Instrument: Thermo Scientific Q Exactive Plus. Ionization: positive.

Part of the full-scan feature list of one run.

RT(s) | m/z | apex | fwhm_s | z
698 | 654.9011 | 6.1e5 | 4 | -
698 | 581.6912 | 6.0e5 | 3 | -
698 | 626.3751 | 5.8e5 | 4 | -
698 | 659.4040 | 5.7e5 | 6 | -
698 | 625.5501 | 5.6e5 | 3 | 3
698 | 596.3674 | 5.6e5 | 6 | -
698 | 603.5368 | 5.4e5 | 3 | -
698 | 669.9115 | 5.2e5 | 4 | -
698 | 633.2218 | 5.1e5 | 3 | -
698 | 596.2336 | 2.5e6 | 3 | -
698 | 548.3160 | 1.4e6 | 2 | 2
698 | 662.4053 | 1.3e6 | 3 | -
698 | 260.2585 | 1.2e6 | 2 | -
698 | 669.7438 | 1.0e6 | 3 | -
698 | 677.0816 | 1.0e6 | 3 | -
698 | 632.8879 | 9.7e5 | 4 | 2
698 | 647.5633 | 9.3e5 | 4 | 3
698 | 633.0553 | 8.0e5 | 6 | 3
698 | 640.3948 | 8.0e5 | 5 | -
698 | 623.3720 | 7.5e5 | 3 | -
698 | 608.0891 | 6.7e5 | 2 | -
698 | 662.2384 | 6.5e5 | 4 | -
698 | 595.3680 | 6.4e5 | 3 | -
698 | 664.4014 | 6.3e5 | 4 | 1
698 | 626.9580 | 6.2e5 | 2 | -
698 | 679.4094 | 6.0e5 | 3 | -
698 | 691.5888 | 5.9e5 | 3 | -
698 | 684.2513 | 5.8e5 | 5 | -
698 | 662.0710 | 5.5e5 | 3 | -
698 | 667.3940 | 5.4e5 | 2 | -
698 | 691.7561 | 5.4e5 | 2 | -
698 | 625.3845 | 5.3e5 | 6 | 3
698 | 605.3663 | 5.3e5 | 4 | -
698 | 645.3779 | 5.0e5 | 5 | -
698 | 684.4207 | 4.9e5 | 5 | -
698 | 610.7076 | 4.9e5 | 4 | -
698 | 706.4329 | 4.8e5 | 3 | -
698 | 601.8000 | 4.7e5 | 3 | -
698 | 577.3448 | 4.7e5 | 6 | 2
698 | 622.8791 | 4.5e5 | 6 | -
698 | 608.3629 | 4.4e5 | 6 | 1
699 | 839.5634 | 1.4e6 | 2 | -
699 | 494.3474 | 1.3e6 | 2 | -
699 | 570.3306 | 1.2e6 | 3 | 2
699 | 635.3800 | 8.1e5 | 10 | -
699 | 633.1041 | 6.1e5 | 3 | -
699 | 616.3625 | 5.9e5 | 4 | -
699 | 633.2477 | 4.8e5 | 3 | -
699 | 587.3476 | 4.7e5 | 10 | -
699 | 627.3815 | 4.5e5 | 5 | -
700 | 269.0811 | 2.2e6 | 3 | -
700 | 309.1333 | 1.9e6 | 4 | -
700 | 640.2602 | 1.7e6 | 2 | 1
700 | 592.8450 | 6.9e5 | 2 | 2
700 | 677.4171 | 4.9e5 | 5 | -
701 | 389.2689 | 5.0e5 | 6 | -
701 | 614.3574 | 4.8e5 | 6 | 2
702 | 636.3685 | 6.7e5 | 3 | 2
702 | 371.2583 | 6.6e5 | 3 | -
702 | 684.2855 | 2.7e6 | 4 | 1
702 | 271.0965 | 8.8e5 | 3 | -
702 | 658.3814 | 8.1e5 | 2 | 2
702 | 359.2580 | 7.2e5 | 3 | -
702 | 412.3056 | 6.8e5 | 2 | -
702 | 341.2475 | 4.6e5 | 2 | -
703 | 680.3952 | 9.7e5 | 2 | 2
704 | 728.3115 | 3.7e6 | 3 | 1
704 | 702.4077 | 1.0e6 | 3 | 2
704 | 724.4207 | 8.0e5 | 2 | -
704 | 488.9591 | 6.0e5 | 3 | -
704 | 711.2850 | 5.1e5 | 3 | -
705 | 503.6341 | 8.2e5 | 4 | -
705 | 274.2739 | 5.3e5 | 5 | -
705 | 772.3374 | 2.7e6 | 3 | 1
705 | 532.9848 | 1.3e6 | 3 | -
705 | 518.3095 | 1.1e6 | 3 | -
705 | 698.2644 | 4.8e5 | 5 | -
706 | 562.3357 | 2.1e6 | 3 | 3
706 | 547.6601 | 1.6e6 | 3 | 3
706 | 577.0111 | 1.5e6 | 3 | 3
706 | 571.3356 | 7.7e5 | 5 | -
706 | 551.3201 | 5.3e5 | 5 | -
707 | 466.3157 | 3.7e6 | 3 | 1
707 | 860.3897 | 3.4e6 | 3 | 1
707 | 606.3620 | 1.6e6 | 3 | -
707 | 591.6863 | 1.6e6 | 3 | -
707 | 742.2915 | 7.7e5 | 4 | 1
707 | 543.2504 | 7.7e5 | 5 | -
707 | 786.3162 | 7.0e5 | 3 | -
707 | 580.3359 | 6.8e5 | 4 | -
707 | 450.3175 | 6.2e5 | 4 | -
708 | 110.0200 | 3.6e6 | 11 | -
708 | 904.4158 | 1.8e6 | 3 | -
708 | 621.0373 | 1.2e6 | 3 | 3
708 | 650.3886 | 1.0e6 | 4 | 3
708 | 665.3971 | 8.7e5 | 2 | -
709 | 948.4418 | 1.2e6 | 3 | -
709 | 429.2607 | 1.1e6 | 6 | 1
709 | 679.7382 | 7.6e5 | 3 | -
709 | 263.1242 | 5.9e5 | 3 | -
709 | 547.3303 | 5.6e5 | 6 | -
709 | 694.4150 | 5.6e5 | 2 | -
709 | 709.0890 | 4.8e5 | 2 | 3
709 | 602.3634 | 4.8e5 | 7 | -
709 | 558.5904 | 4.7e5 | 2 | -
709 | 254.1190 | 4.6e5 | 2 | -
709 | 434.2385 | 4.5e5 | 4 | -
709 | 992.4687 | 7.3e5 | 3 | -
709 | 387.2527 | 6.7e5 | 3 | -
709 | 439.2122 | 6.3e5 | 3 | -
709 | 518.7512 | 5.6e5 | 5 | -
709 | 613.3705 | 5.1e5 | 5 | -
709 | 272.1294 | 5.0e5 | 3 | -
710 | 422.2898 | 9.3e5 | 5 | -
710 | 461.2253 | 9.1e5 | 2 | -
710 | 532.2509 | 8.6e5 | 4 | 2
710 | 540.7642 | 8.4e5 | 4 | 2
710 | 207.0652 | 8.1e5 | 5 | -
710 | 635.3866 | 6.1e5 | 5 | -
710 | 510.2379 | 5.7e5 | 4 | -
710 | 591.3596 | 5.4e5 | 7 | 2
710 | 1036.4951 | 5.0e5 | 3 | -
711 | 571.2908 | 3.3e6 | 4 | 2
711 | 549.2774 | 2.3e6 | 5 | 2
711 | 483.2381 | 1.1e6 | 3 | -
711 | 562.7776 | 8.7e5 | 5 | 2
711 | 554.2642 | 7.8e5 | 4 | 2
712 | 615.3169 | 3.3e6 | 4 | 2
712 | 593.3038 | 2.8e6 | 4 | 2
712 | 637.3302 | 2.6e6 | 4 | 2
712 | 527.2643 | 1.4e6 | 5 | 2
712 | 412.2903 | 1.4e6 | 6 | 1
712 | 505.2515 | 1.2e6 | 3 | 2
712 | 584.7906 | 9.3e5 | 4 | 2
712 | 628.8169 | 8.8e5 | 3 | 2
712 | 606.8036 | 7.7e5 | 3 | 2
712 | 598.2904 | 7.0e5 | 3 | -
712 | 576.2771 | 6.5e5 | 4 | 2
713 | 659.3429 | 2.3e6 | 3 | 2
713 | 681.3561 | 2.0e6 | 4 | 2
713 | 703.3689 | 1.9e6 | 3 | 2
713 | 725.3818 | 1.6e6 | 4 | 2
713 | 650.8299 | 6.3e5 | 4 | 2
713 | 620.3034 | 5.6e5 | 3 | -
713 | 420.2280 | 4.7e5 | 4 | -
713 | 642.3165 | 4.7e5 | 3 | -
713 | 747.3951 | 1.2e6 | 4 | 2
713 | 769.4071 | 9.1e5 | 4 | 2
713 | 791.4209 | 8.8e5 | 4 | 2
713 | 813.4326 | 8.3e5 | 3 | 2
713 | 406.3525 | 6.9e5 | 4 | -
714 | 362.3263 | 2.7e6 | 2 | -
714 | 250.1778 | 7.3e5 | 5 | -
714 | 835.4470 | 6.6e5 | 3 | -
714 | 857.4590 | 5.5e5 | 5 | 2
714 | 578.2806 | 5.0e5 | 5 | -
714 | 600.2934 | 4.8e5 | 4 | -
714 | 200.9955 | 4.5e5 | 6 | -
715 | 636.3513 | 9.6e5 | 5 | 3
715 | 621.6777 | 9.2e5 | 8 | -
715 | 651.0285 | 9.2e5 | 4 | 3
715 | 607.0019 | 9.0e5 | 5 | 3
715 | 665.7037 | 8.2e5 | 6 | 3
715 | 592.3258 | 7.7e5 | 7 | 3
715 | 533.6252 | 7.6e5 | 3 | -
715 | 680.3771 | 7.2e5 | 6 | -
715 | 709.7303 | 6.7e5 | 6 | 3
715 | 724.4076 | 6.2e5 | 4 | 3
715 | 625.1091 | 6.1e5 | 4 | -
715 | 724.1684 | 6.1e5 | 3 | -
715 | 695.0535 | 5.8e5 | 4 | 3
715 | 713.1615 | 5.7e5 | 3 | -
715 | 739.4145 | 5.7e5 | 4 | 3
715 | 702.1544 | 5.5e5 | 3 | -
715 | 658.3782 | 5.3e5 | 7 | -
715 | 691.1479 | 4.8e5 | 4 | -
715 | 768.7646 | 4.4e5 | 4 | -
715 | 610.3259 | 4.4e5 | 3 | -
716 | 577.6512 | 9.9e5 | 3 | 3
716 | 562.9762 | 7.5e5 | 4 | 3
716 | 636.1161 | 6.9e5 | 4 | -
716 | 647.3736 | 6.8e5 | 4 | -
716 | 548.2992 | 6.3e5 | 3 | -
716 | 669.1350 | 6.2e5 | 3 | -
716 | 603.0958 | 6.0e5 | 3 | -
716 | 613.8505 | 5.4e5 | 4 | -
716 | 690.8966 | 4.7e5 | 4 | -
716 | 609.3572 | 4.5e5 | 6 | -
717 | 362.3048 | 2.8e6 | 2 | -
717 | 490.2824 | 1.2e6 | 5 | -
717 | 110.5213 | 6.9e5 | 13 | -
717 | 614.1028 | 4.9e5 | 5 | -
717 | 392.3154 | 1.8e6 | 5 | -
717 | 483.3520 | 1.0e6 | 9 | 1
717 | 647.1217 | 7.2e5 | 5 | -
718 | 343.2948 | 3.2e6 | 2 | -
718 | 500.3786 | 3.0e6 | 9 | 1
718 | 568.2016 | 1.3e6 | 4 | -
718 | 757.4429 | 1.2e6 | 7 | -
718 | 691.3999 | 1.1e6 | 6 | -
